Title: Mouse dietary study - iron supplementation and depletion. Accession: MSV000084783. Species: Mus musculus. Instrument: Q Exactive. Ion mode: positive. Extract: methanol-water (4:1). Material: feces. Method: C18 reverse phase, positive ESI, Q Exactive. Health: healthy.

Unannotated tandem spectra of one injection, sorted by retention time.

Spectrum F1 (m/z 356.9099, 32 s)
# m/z | intensité
90.9772 | 999
220.9347 | 788
288.9221 | 342

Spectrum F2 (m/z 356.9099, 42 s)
# m/z | intensité
90.9772 | 999
220.9346 | 836
288.9221 | 374
313.3321 | 22

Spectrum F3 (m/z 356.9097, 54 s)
# m/z | intensité
90.9772 | 999
220.9346 | 802
288.9220 | 388

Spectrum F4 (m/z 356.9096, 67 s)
# m/z | intensité
90.9772 | 999
220.9346 | 744
288.9221 | 384

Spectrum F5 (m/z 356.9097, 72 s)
# m/z | intensité
90.9772 | 999
220.9347 | 790
288.9219 | 395

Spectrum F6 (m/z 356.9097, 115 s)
# m/z | intensité
90.9773 | 999
220.9347 | 798
288.9222 | 341

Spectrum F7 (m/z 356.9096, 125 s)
# m/z | intensité
90.9772 | 999
220.9346 | 879
288.9219 | 385

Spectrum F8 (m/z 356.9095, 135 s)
# m/z | intensité
90.9772 | 999
220.9348 | 798
288.9223 | 377

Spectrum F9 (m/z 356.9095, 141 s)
# m/z | intensité
90.9772 | 999
220.9348 | 809
288.9221 | 349

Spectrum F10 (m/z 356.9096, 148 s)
# m/z | intensité
90.9772 | 999
220.9346 | 823
288.9220 | 399

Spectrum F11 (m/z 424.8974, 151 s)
# m/z | intensité
90.9772 | 999
220.9346 | 988
282.8418 | 21
288.9218 | 546
313.2435 | 24
313.2750 | 27
389.1718 | 25

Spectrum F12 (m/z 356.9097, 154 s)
# m/z | intensité
90.9772 | 999
220.9347 | 825
288.9222 | 424

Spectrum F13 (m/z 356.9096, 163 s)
# m/z | intensité
90.9772 | 999
220.9346 | 868
288.9224 | 369

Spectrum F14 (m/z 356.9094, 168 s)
# m/z | intensité
90.9772 | 999
220.9347 | 825
288.9222 | 375

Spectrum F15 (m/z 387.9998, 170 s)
# m/z | intensité
252.0244 | 999
274.0062 | 175
292.0167 | 398
314.0014 | 29
320.0132 | 25
341.9933 | 96

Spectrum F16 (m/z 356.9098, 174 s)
# m/z | intensité
90.9772 | 999
220.9346 | 859
288.9221 | 407

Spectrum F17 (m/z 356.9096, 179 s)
# m/z | intensité
90.9772 | 999
220.9347 | 883
288.9223 | 393

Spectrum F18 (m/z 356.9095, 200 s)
# m/z | intensité
90.9772 | 999
220.9346 | 826
288.9218 | 348

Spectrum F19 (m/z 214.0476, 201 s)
# m/z | intensité
149.9399 | 115
168.1007 | 53
172.9780 | 67
196.1334 | 80
214.0478 | 999

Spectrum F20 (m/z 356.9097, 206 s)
# m/z | intensité
90.9772 | 999
220.9346 | 879
288.9220 | 365

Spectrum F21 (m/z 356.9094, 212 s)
# m/z | intensité
90.9772 | 999
220.9346 | 796
288.9221 | 375

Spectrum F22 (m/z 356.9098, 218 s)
# m/z | intensité
90.9772 | 999
220.9347 | 845
288.9220 | 399

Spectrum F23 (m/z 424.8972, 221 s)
# m/z | intensité
90.9773 | 999
158.9646 | 22
220.9347 | 864
288.9221 | 512
313.2254 | 41
313.2582 | 27

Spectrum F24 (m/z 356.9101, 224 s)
# m/z | intensité
90.9772 | 999
220.9346 | 754
288.9221 | 382

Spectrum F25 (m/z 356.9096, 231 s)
# m/z | intensité
90.9772 | 999
220.9347 | 909
288.9220 | 421
288.9537 | 21

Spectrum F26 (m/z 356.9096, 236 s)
# m/z | intensité
90.9773 | 999
220.9347 | 812
288.9223 | 392

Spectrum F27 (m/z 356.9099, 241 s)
# m/z | intensité
90.9772 | 999
220.9347 | 929
288.9223 | 401

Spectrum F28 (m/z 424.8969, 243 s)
# m/z | intensité
90.9772 | 999
158.9645 | 23
220.9347 | 965
288.9221 | 528
313.2402 | 27
313.2711 | 31

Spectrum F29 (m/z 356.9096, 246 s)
# m/z | intensité
90.9773 | 999
220.9348 | 772
288.9224 | 321

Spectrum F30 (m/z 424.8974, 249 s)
# m/z | intensité
90.9772 | 999
220.9345 | 953
288.9221 | 529
326.9771 | 23
359.2638 | 24

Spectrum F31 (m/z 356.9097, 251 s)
# m/z | intensité
90.9773 | 999
220.9347 | 855
288.9222 | 386

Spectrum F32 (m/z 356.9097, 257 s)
# m/z | intensité
90.9772 | 999
220.9346 | 818
288.9220 | 361
288.9538 | 20

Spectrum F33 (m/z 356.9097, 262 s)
# m/z | intensité
90.9772 | 999
220.9347 | 775
288.9221 | 352

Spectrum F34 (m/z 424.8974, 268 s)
# m/z | intensité
90.9772 | 999
158.9643 | 22
220.9346 | 878
288.9219 | 552
313.2841 | 23
412.2413 | 21

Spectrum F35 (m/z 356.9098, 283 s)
# m/z | intensité
90.9772 | 999
220.9347 | 875
288.9221 | 409

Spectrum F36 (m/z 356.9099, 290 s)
# m/z | intensité
90.9772 | 999
220.9347 | 868
288.9219 | 405

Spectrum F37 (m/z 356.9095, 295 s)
# m/z | intensité
90.9772 | 999
220.9346 | 858
288.9220 | 441
313.2456 | 20

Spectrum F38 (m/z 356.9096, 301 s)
# m/z | intensité
90.9772 | 999
220.9347 | 825
288.9222 | 373

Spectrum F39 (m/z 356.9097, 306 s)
# m/z | intensité
89.0600 | 20
90.9772 | 999
220.9347 | 862
229.1587 | 21
288.9220 | 400

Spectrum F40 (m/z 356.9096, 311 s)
# m/z | intensité
90.9772 | 999
220.9347 | 829
288.9220 | 362

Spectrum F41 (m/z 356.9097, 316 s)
# m/z | intensité
90.9772 | 999
220.9347 | 791
288.9220 | 407

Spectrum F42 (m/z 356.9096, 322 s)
# m/z | intensité
90.9772 | 999
220.9348 | 823
288.9219 | 375
313.2644 | 22

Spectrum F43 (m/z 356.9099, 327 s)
# m/z | intensité
89.0604 | 21
90.9773 | 999
220.9347 | 853
288.9219 | 382

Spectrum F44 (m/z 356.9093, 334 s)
# m/z | intensité
89.0603 | 22
90.9772 | 999
220.9346 | 800
288.9218 | 364

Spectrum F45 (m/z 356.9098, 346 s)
# m/z | intensité
89.0603 | 23
90.9772 | 999
220.9347 | 831
288.9218 | 396
313.2638 | 24

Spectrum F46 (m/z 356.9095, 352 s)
# m/z | intensité
90.9773 | 999
220.9347 | 844
288.9221 | 380

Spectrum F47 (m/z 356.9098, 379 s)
# m/z | intensité
90.9772 | 999
220.9346 | 800
288.9221 | 402

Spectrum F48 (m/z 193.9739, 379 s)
# m/z | intensité
98.0605 | 117
107.0494 | 46
110.0358 | 82
111.9689 | 203
129.9790 | 90
130.0168 | 279
135.0440 | 524
141.9706 | 122
142.9788 | 103
148.0280 | 55
148.0760 | 56
152.9478 | 191
153.0410 | 999
154.0249 | 148
170.9579 | 321
170.9734 | 275
177.0548 | 126

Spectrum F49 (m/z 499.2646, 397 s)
# m/z | intensité
90.9773 | 474
158.9642 | 30
226.9514 | 54
431.2773 | 473
453.2592 | 999

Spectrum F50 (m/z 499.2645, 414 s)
# m/z | intensité
90.9772 | 340
158.9646 | 87
226.9519 | 106
313.3063 | 29
431.2771 | 987
453.2587 | 999
472.3081 | 27

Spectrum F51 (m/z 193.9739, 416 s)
# m/z | intensité
82.9578 | 48
105.0700 | 48
111.9687 | 254
112.0072 | 51
120.0808 | 96
129.9796 | 105
130.0168 | 326
135.0441 | 458
141.9704 | 168
142.9786 | 66
145.0285 | 73
148.0269 | 71
148.0761 | 95
152.9478 | 206
153.0410 | 999
154.0248 | 141
166.0869 | 104
170.9580 | 331
170.9734 | 236
176.0706 | 90
177.0550 | 138

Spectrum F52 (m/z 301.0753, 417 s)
# m/z | intensité
80.0488 | 56
86.0034 | 58
127.9264 | 66
171.9000 | 81
219.2342 | 67
236.9221 | 289
246.8885 | 61
254.9322 | 118
280.0747 | 62
301.0751 | 999

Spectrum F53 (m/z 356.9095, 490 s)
# m/z | intensité
90.9773 | 999
220.9347 | 798
288.9220 | 332

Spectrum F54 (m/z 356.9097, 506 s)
# m/z | intensité
90.9772 | 999
220.9346 | 832
288.9218 | 379
313.3148 | 21

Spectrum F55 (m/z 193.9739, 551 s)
# m/z | intensité
80.0407 | 28
81.0851 | 26
98.0604 | 59
110.0347 | 59
111.9689 | 109
120.0811 | 49
129.9789 | 43
130.0167 | 167
135.0442 | 266
141.9705 | 38
148.0280 | 46
148.0759 | 51
149.0600 | 46
152.9471 | 65
153.0410 | 999
154.0247 | 130
166.0864 | 42
170.9584 | 82
176.0706 | 53
177.0549 | 67
187.8981 | 31
191.1317 | 28

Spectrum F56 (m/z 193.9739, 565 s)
# m/z | intensité
83.1063 | 23
98.0606 | 32
110.0355 | 51
111.0448 | 39
111.9687 | 179
120.0801 | 27
125.0603 | 27
129.9794 | 85
130.0170 | 153
135.0441 | 190
148.0774 | 34
152.0706 | 28
152.9471 | 48
153.0408 | 999
154.0248 | 129
166.0868 | 28
170.9581 | 49
170.9726 | 35
176.0708 | 31
177.0550 | 66

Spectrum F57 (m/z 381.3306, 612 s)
# m/z | intensité
77.0060 | 6
89.0805 | 7
113.0169 | 7
129.0482 | 124
131.0275 | 34
145.0429 | 167
184.8895 | 11
244.2619 | 8
275.2224 | 8
295.8170 | 7
313.2957 | 9
347.2872 | 23
363.3197 | 59
365.2979 | 39
381.3300 | 999

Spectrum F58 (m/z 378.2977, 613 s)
# m/z | intensité
141.0820 | 22
184.8891 | 99
313.3122 | 31
332.2580 | 43
332.2924 | 999
348.2357 | 29
378.2964 | 997

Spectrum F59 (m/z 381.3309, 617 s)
# m/z | intensité
77.0060 | 5
95.0163 | 6
109.1018 | 7
113.0168 | 5
129.0481 | 110
131.0273 | 17
145.0430 | 148
147.0227 | 6
184.8903 | 11
264.0181 | 6
345.2725 | 6
347.2871 | 22
363.3196 | 71
365.2984 | 32
381.3298 | 999

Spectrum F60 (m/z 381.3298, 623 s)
# m/z | intensité
77.0061 | 10
95.0164 | 8
113.0170 | 11
129.0481 | 112
131.0275 | 19
145.0429 | 141
147.0217 | 8
177.9409 | 6
184.8891 | 28
188.9230 | 7
215.0096 | 5
313.3158 | 6
313.3461 | 7
347.2887 | 23
363.3202 | 66
365.2989 | 34
381.3299 | 999
